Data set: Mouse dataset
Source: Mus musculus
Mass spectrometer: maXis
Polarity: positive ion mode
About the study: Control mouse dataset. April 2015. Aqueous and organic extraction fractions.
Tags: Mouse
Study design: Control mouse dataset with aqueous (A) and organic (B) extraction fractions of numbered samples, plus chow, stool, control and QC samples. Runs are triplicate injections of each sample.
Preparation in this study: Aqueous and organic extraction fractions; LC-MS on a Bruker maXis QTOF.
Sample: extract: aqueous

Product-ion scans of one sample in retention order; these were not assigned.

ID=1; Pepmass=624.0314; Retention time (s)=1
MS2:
[393.9692,2.5] [475.9943,3.1] [477.9878,5.0]
[540.0045,12.2] [558.0142,3.8] [622.0279,100.0]
[624.0308,2.6]
END

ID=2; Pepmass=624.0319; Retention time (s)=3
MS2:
[393.9702,2.7] [413.9760,2.0] [455.9852,2.1]
[475.9932,2.8] [477.9874,4.7] [540.0045,10.6]
[558.0139,4.2] [622.0281,100.0] [624.0297,2.9]
END

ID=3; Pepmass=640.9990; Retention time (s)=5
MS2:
[208.9625,18.6] [316.9115,18.6] [341.2551,16.9]
[371.9699,16.7] [518.0123,18.9] [575.9556,17.8]
[582.0129,27.2] [602.0198,100.0] [619.9729,23.9]
[622.0238,27.8]
END

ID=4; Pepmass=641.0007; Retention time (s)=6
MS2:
[297.7971,38.5] [455.9817,36.8] [462.1056,36.3]
[542.0661,39.0] [543.0095,38.5] [561.9916,42.8]
[573.0169,37.9] [598.0186,39.6] [602.0233,100.0]
[603.0223,39.0]
END

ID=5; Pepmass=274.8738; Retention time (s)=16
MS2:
[104.1114,17.8] [112.0520,26.9] [130.0505,19.2]
[144.1010,100.0] [145.1065,36.6] [148.0049,21.0]
[148.0592,30.9] [156.0425,38.8] [160.1323,14.7]
[168.9612,13.3]
END

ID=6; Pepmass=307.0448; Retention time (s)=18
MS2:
[116.0159,54.2] [125.0000,22.2] [130.0503,27.3]
[142.0312,35.0] [144.0104,52.1] [162.0205,100.0]
[179.0480,38.1] [184.0735,96.0] [185.0389,26.5]
[233.0561,23.1]
END

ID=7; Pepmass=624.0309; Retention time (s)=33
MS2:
[393.9691,3.4] [455.9859,2.8] [475.9917,2.3]
[477.9885,5.1] [540.0046,13.8] [558.0140,4.3]
[622.0277,100.0] [624.0305,2.8]
END

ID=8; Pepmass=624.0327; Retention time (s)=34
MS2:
[393.9690,2.9] [415.9711,2.4] [455.9857,2.6]
[475.9932,3.1] [477.9871,5.4] [540.0041,13.5]
[558.0160,4.5] [622.0286,100.0] [624.0331,2.8]
END

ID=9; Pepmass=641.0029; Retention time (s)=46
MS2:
[130.0530,32.7] [309.9737,28.2] [314.9483,30.0]
[432.7680,38.6] [433.4431,34.1] [435.9868,30.0]
[557.9773,32.7] [582.0232,33.2] [602.0212,100.0]
[622.0256,30.9]
END

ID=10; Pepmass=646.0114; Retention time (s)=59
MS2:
[136.0627,7.1] [227.9274,8.9] [271.1392,9.2]
[295.1962,7.7] [305.1087,7.4] [329.9785,7.8]
[502.6555,7.6] [622.0143,17.8] [644.0117,100.0]
[644.1000,7.6]
END

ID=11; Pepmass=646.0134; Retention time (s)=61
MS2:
[280.2160,8.0] [309.1649,7.4] [348.4209,8.2]
[419.7960,7.6] [462.1142,7.1] [484.2257,8.5]
[555.5211,9.0] [603.0273,7.6] [622.0370,10.6]
[644.0078,100.0]
END

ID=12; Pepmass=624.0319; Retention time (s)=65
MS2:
[393.9692,2.4] [475.9919,2.9] [477.9876,5.6]
[540.0043,11.1] [558.0157,3.3] [622.0283,100.0]
[624.0308,2.6]
END

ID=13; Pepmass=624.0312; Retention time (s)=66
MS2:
[393.9705,3.7] [413.9770,2.1] [415.9720,2.5]
[455.9854,2.8] [475.9920,3.3] [477.9882,5.7]
[540.0059,11.9] [558.0148,4.4] [622.0279,100.0]
[624.0314,2.6]
END

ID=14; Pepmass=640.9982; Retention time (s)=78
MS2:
[186.9630,21.8] [312.9522,15.4] [371.9698,18.5]
[473.3757,15.2] [562.4236,15.9] [582.0247,17.6]
[602.0209,100.0] [603.0308,34.8] [619.9744,15.4]
[640.9952,20.9]
END

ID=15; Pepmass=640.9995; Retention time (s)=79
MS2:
[333.9344,15.8] [363.8941,15.8] [404.2039,16.3]
[406.9814,16.1] [456.9830,21.8] [518.0055,16.6]
[547.1754,16.1] [553.9507,15.1] [602.0156,100.0]
[603.0279,28.0]
END

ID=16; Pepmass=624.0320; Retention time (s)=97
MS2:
[393.9701,3.4] [455.9859,2.4] [475.9938,2.9]
[477.9889,4.4] [540.0045,11.5] [558.0151,4.3]
[622.0280,100.0] [624.0306,2.8]
END

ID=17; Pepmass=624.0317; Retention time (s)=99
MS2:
[393.9684,2.8] [455.9873,2.1] [475.9917,2.2]
[477.9865,4.9] [540.0042,12.0] [541.0063,2.1]
[558.0142,3.8] [622.0281,100.0] [624.0305,2.3]
END

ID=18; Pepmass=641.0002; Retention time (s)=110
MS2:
[254.0964,18.5] [338.0018,18.8] [350.8994,18.2]
[502.9187,17.9] [522.0248,17.1] [582.0262,23.4]
[602.0175,100.0] [603.0263,36.7] [621.0073,19.0]
[622.0225,23.6]
END

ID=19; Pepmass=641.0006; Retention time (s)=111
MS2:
[204.9684,17.6] [299.0965,16.2] [300.0026,15.3]
[329.9821,16.0] [443.0167,16.0] [523.0442,15.8]
[540.0310,17.2] [602.0205,100.0] [603.0165,26.3]
[631.4908,15.3]
END

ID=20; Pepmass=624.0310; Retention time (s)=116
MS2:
[393.9698,2.7] [475.9934,2.7] [477.9886,4.8]
[540.0043,10.7] [541.0080,2.1] [558.0149,4.6]
[622.0280,100.0] [624.0286,2.0]
END

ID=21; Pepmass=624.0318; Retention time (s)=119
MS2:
[393.9673,2.9] [413.9746,2.3] [455.9858,3.0]
[475.9928,3.2] [477.9880,4.8] [540.0039,10.6]
[558.0150,4.3] [622.0279,100.0] [624.0320,2.9]
END

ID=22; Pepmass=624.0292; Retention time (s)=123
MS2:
[393.9697,2.6] [455.9849,3.4] [475.9922,2.7]
[477.9881,5.2] [540.0062,12.7] [558.0120,3.9]
[622.0288,100.0] [624.0297,2.7]
END

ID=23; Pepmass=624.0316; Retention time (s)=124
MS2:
[331.9534,2.2] [393.9698,3.0] [415.9715,2.1]
[455.9861,2.7] [475.9933,3.5] [477.9880,5.6]
[540.0046,13.2] [558.0143,4.5] [622.0280,100.0]
[624.0320,2.4]
END

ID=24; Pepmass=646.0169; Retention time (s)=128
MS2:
[176.0448,8.2] [461.0536,12.3] [480.3532,8.4]
[483.7658,8.5] [497.9722,9.5] [517.7003,8.4]
[526.2939,9.2] [576.5333,9.9] [581.1202,8.8]
[644.0073,100.0]
END

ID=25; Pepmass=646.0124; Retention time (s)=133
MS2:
[303.1926,10.8] [438.5166,9.7] [472.0712,8.1]
[493.1299,7.4] [543.6657,8.0] [552.8785,8.0]
[565.4576,7.6] [622.0165,12.0] [643.9393,9.5]
[644.0063,100.0]
END

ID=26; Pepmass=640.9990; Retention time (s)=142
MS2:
[366.2972,19.5] [393.9595,19.2] [402.0060,16.5]
[472.8974,18.7] [513.5245,19.2] [543.0054,20.3]
[562.0078,27.2] [582.0229,20.5] [602.0195,100.0]
[603.0240,32.0]
END

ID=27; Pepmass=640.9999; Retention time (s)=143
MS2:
[300.0405,13.2] [538.0112,17.0] [540.0104,15.8]
[562.0015,19.0] [582.0036,19.0] [583.0393,12.6]
[602.0218,100.0] [603.0148,16.2] [619.9780,14.6]
[622.0193,15.2]
END

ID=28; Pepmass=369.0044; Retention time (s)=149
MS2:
[245.9336,83.9] [247.9270,76.5] [276.9815,79.9]
[297.9875,84.6] [308.9881,57.0] [311.9447,76.5]
[313.9428,73.1] [323.2062,61.8] [331.9517,59.7]
[355.9545,100.0]
END

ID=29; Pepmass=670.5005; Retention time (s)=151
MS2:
[351.9757,6.2] [477.9922,15.1] [540.0071,9.8]
[561.4849,6.9] [570.0862,6.4] [602.0234,12.1]
[622.0244,100.0] [623.0361,49.3] [624.0316,21.6]
[625.9967,7.8]
END

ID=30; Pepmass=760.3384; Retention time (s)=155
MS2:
[129.1009,47.6] [185.0929,60.9] [186.0965,30.3]
[213.0874,100.0] [249.1103,54.6] [308.1584,38.4]
[326.1689,50.1] [454.2394,39.6] [607.2859,31.3]
[760.3384,57.1]
END

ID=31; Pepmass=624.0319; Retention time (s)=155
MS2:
[393.9692,2.8] [415.9726,2.0] [455.9862,2.4]
[475.9926,2.6] [477.9894,4.8] [540.0047,14.5]
[558.0169,3.9] [622.0280,100.0] [624.0305,2.7]
END

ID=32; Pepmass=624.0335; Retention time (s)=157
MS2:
[393.9696,3.1] [413.9748,2.0] [455.9873,2.0]
[475.9921,2.5] [477.9887,5.5] [540.0051,12.0]
[558.0142,3.7] [622.0286,100.0] [624.0306,2.8]
END

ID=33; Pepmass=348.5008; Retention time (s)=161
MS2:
[100.9735,70.8] [119.0392,89.9] [121.0672,68.6]
[220.9716,77.5] [229.9209,68.6] [234.9607,74.2]
[239.1217,70.8] [247.9302,100.0] [248.8325,71.9]
[255.7839,74.2]
END

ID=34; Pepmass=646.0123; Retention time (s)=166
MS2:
[280.2327,8.5] [299.2069,8.8] [329.2451,8.9]
[444.2114,8.4] [462.0245,8.5] [479.1895,10.1]
[482.2833,8.5] [496.1445,9.1] [509.8964,8.5]
[644.0055,100.0]
END

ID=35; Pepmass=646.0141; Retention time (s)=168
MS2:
[194.8894,11.3] [280.1198,9.2] [304.9905,9.0]
[388.8011,8.9] [400.7186,9.3] [497.8216,10.3]
[512.4657,10.6] [563.7698,10.3] [602.7441,11.9]
[644.0065,100.0]
END

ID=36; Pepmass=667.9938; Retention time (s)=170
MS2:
[127.9891,2.5] [311.1017,2.5] [341.0164,3.3]
[540.0010,10.0] [558.0168,4.6] [559.0325,2.6]
[622.0269,100.0] [623.0320,21.1] [624.0284,4.5]
[625.0322,3.6]
END

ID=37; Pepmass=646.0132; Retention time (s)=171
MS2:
[183.1634,10.3] [212.0928,9.8] [350.1545,9.4]
[380.8837,8.6] [414.2246,9.1] [421.3351,10.1]
[438.0172,11.5] [472.0545,9.2] [476.8229,10.6]
[644.0079,100.0]
END

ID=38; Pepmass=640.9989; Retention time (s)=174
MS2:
[165.9434,18.9] [285.9589,18.2] [455.9751,20.2]
[469.9295,16.6] [512.0876,18.9] [602.0188,100.0]
[603.0344,23.0] [617.9714,21.0] [622.0150,25.1]
[637.9816,17.1]
END

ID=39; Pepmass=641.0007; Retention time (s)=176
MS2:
[371.9834,11.9] [455.9854,26.0] [559.1156,11.3]
[561.9988,13.8] [582.0157,18.3] [602.0184,100.0]
[603.0263,26.2] [604.0234,12.6] [622.0186,13.3]
[637.9745,14.0]
END

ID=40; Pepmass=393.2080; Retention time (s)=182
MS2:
[191.9638,8.6] [247.9330,9.5] [248.9193,11.1]
[297.1349,8.1] [297.9836,14.2] [325.1414,8.9]
[327.1588,15.0] [327.9970,8.9] [329.1808,15.0]
[393.2076,100.0]
END

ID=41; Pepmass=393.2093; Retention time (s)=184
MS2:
[149.0238,8.0] [190.9862,3.5] [292.9950,6.6]
[327.1592,4.9] [329.1934,4.8] [351.8546,3.7]
[355.9560,5.5] [357.2170,3.7] [373.9561,8.1]
[393.2069,100.0]
END

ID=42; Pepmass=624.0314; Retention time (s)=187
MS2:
[393.9694,2.9] [413.9775,2.1] [455.9870,2.6]
[475.9933,2.7] [477.9895,5.6] [540.0049,11.7]
[558.0167,4.6] [622.0278,100.0] [624.0309,2.7]
END

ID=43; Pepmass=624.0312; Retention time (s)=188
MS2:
[393.9691,2.6] [455.9851,3.0] [475.9917,2.9]
[477.9873,4.2] [540.0041,12.5] [558.0143,3.8]
[622.0283,100.0] [624.0314,2.9]
END

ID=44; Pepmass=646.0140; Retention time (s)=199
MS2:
[188.0655,6.0] [195.1118,7.2] [443.0588,6.2]
[557.8081,7.2] [567.5044,6.6] [576.8875,7.0]
[591.2200,6.1] [601.9914,10.6] [602.0261,7.5]
[644.0067,100.0]
END

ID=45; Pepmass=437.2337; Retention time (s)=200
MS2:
[112.0846,9.0] [114.9194,9.7] [136.0698,8.6]
[188.1365,9.4] [207.1426,8.2] [314.2107,8.4]
[341.2516,12.4] [342.4217,8.4] [417.0038,12.3]
[437.2369,100.0]
END

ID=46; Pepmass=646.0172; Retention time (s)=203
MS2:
[136.0698,7.8] [312.1890,8.1] [350.9782,7.1]
[354.9825,8.9] [398.4869,7.7] [418.3623,7.1]
[524.7617,7.7] [622.0176,10.7] [644.0081,100.0]
[644.1875,7.4]
END

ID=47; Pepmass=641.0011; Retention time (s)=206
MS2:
[206.0614,19.8] [427.9832,19.0] [477.9818,23.4]
[518.0072,22.0] [538.0079,26.9] [562.9294,19.2]
[573.2797,19.0] [581.0492,18.7] [602.0206,100.0]
[622.0157,24.5]
END

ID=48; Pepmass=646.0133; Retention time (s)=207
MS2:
[140.0569,10.2] [445.4753,10.2] [486.0981,11.0]
[502.3036,11.0] [523.3995,11.5] [539.1793,11.8]
[541.6730,10.5] [578.2222,11.0] [622.0411,11.5]
[644.0109,100.0]
END

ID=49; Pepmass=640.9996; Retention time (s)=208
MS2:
[334.3603,18.0] [455.9702,23.3] [478.8326,22.3]
[481.2920,18.6] [498.8481,21.0] [502.1696,21.5]
[518.0105,23.3] [562.0054,19.6] [602.0186,100.0]
[603.0413,19.9]
END

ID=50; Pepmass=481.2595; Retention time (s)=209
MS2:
[269.0232,3.7] [271.9526,3.8] [286.8445,3.3]
[290.9783,3.7] [358.7382,3.2] [365.7607,3.9]
[412.9495,3.6] [430.8409,3.4] [442.7866,3.3]
[481.2596,100.0]
END

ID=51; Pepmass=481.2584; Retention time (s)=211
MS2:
[210.1221,7.1] [279.2010,7.4] [286.8378,6.7]
[310.2964,6.8] [326.8985,6.8] [334.8554,7.4]
[347.3038,6.9] [411.0711,7.4] [432.7515,6.8]
[481.2591,100.0]
END

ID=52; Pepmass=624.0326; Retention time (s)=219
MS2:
[393.9691,3.9] [455.9880,3.0] [475.9931,3.4]
[477.9881,5.1] [540.0055,12.7] [558.0134,4.4]
[622.0287,100.0] [624.0295,2.5]
END

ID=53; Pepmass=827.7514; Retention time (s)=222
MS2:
[129.1011,100.0] [183.1505,19.8] [187.0742,16.2]
[213.0856,21.2] [217.0795,17.1] [226.1207,30.4]
[240.1318,17.3] [244.1287,17.6] [355.1588,15.1]
[585.2485,15.9]
END

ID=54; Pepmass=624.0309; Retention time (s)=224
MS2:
[331.9520,2.1] [393.9713,3.2] [455.9879,3.4]
[475.9924,3.1] [477.9903,5.5] [540.0060,13.1]
[558.0151,6.1] [622.0288,100.0] [624.0303,2.7]
END

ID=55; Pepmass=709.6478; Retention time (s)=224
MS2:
[106.0511,15.3] [129.0656,21.3] [129.1025,100.0]
[213.0847,15.3] [215.1353,15.1] [217.0793,25.7]
[226.1180,50.0] [240.1331,34.7] [244.1257,17.0]
[313.1866,16.3]
END

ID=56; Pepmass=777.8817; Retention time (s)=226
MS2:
[133.0600,39.7] [171.1113,30.9] [227.0654,100.0]
[228.0675,29.6] [244.0956,28.6] [245.0750,40.4]
[286.1403,25.0] [288.1162,53.3] [316.1143,82.9]
[387.1488,61.0]
END

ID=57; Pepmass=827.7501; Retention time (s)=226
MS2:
[129.1012,100.0] [185.0904,14.9] [195.0801,16.6]
[213.0868,31.2] [226.1212,24.6] [240.1328,16.6]
[244.1292,16.8] [258.1129,17.6] [313.1847,19.2]
[760.3795,13.3]
END

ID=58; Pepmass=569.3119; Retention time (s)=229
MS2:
[169.1314,8.9] [171.1131,9.4] [199.0990,9.0]
[254.1537,9.5] [321.1382,10.3] [358.9570,9.0]
[473.0366,9.0] [545.2918,9.1] [548.6943,8.9]
[569.3112,100.0]
END

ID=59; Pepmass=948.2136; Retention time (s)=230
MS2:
[169.0936,12.4] [227.0684,32.5] [258.1088,22.6]
[301.1519,16.8] [316.1130,100.0] [317.1135,16.9]
[387.1506,54.5] [486.2263,15.6] [944.4039,18.1]
[948.2139,12.3]
END

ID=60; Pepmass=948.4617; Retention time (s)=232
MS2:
[217.0803,33.2] [227.0645,62.5] [245.0743,36.8]
[288.1170,49.6] [301.1464,47.9] [316.1136,100.0]
[317.1139,32.3] [387.1491,85.9] [388.1584,35.9]
[948.4542,33.2]
END
